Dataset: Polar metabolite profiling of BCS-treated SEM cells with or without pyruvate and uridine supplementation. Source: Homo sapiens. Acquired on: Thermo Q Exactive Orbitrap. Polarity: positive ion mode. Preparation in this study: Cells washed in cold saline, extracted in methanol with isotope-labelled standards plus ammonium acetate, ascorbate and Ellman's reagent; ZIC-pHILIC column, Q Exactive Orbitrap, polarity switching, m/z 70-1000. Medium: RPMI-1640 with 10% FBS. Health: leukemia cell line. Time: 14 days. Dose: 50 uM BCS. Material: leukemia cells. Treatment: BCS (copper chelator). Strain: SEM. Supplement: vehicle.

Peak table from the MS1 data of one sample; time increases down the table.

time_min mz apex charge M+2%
2.11 186.148 1.9e5 - -
2.11 274.200 1.9e5 - -
2.11 702.532 1.8e5 - -
2.11 286.200 1.6e5 - -
2.11 984.549 9.5e4 - -
2.13 281.195 4.5e5 - -
2.13 564.355 4.2e5 - -
2.13 223.117 3.6e5 - -
2.13 191.127 3.5e5 - -
2.13 240.143 2.5e5 - -
2.13 288.288 2.1e5 - -
2.13 310.109 2.0e5 - -
2.13 680.471 1.9e5 - -
2.13 199.169 1.9e5 - -
2.13 312.113 1.8e5 - -
2.13 150.127 1.7e5 - -
2.13 168.138 1.7e5 - -
2.13 229.143 1.7e5 - -
2.13 214.143 1.5e5 - -
2.13 210.148 1.4e5 - -
2.13 227.211 1.4e5 - -
2.13 286.211 1.3e5 - -
2.13 87.044 1.2e5 - -
2.13 838.550 1.0e5 - -
2.16 183.101 3.8e5 - -
2.16 345.283 2.2e5 - -
2.16 395.992 2.2e5 - -
2.16 974.738 2.2e5 - -
2.16 174.112 2.0e5 - -
2.16 346.154 2.0e5 - -
2.16 299.195 2.0e5 - -
2.16 413.020 1.8e5 - -
2.16 149.117 1.4e5 - -
2.16 184.111 1.2e5 - -
2.18 274.273 4.9e5 - -
2.18 245.174 4.8e5 - -
2.18 294.154 3.9e5 - -
2.18 227.177 3.4e5 - -
2.18 277.127 3.3e5 - -
2.18 124.112 3.3e5 - -
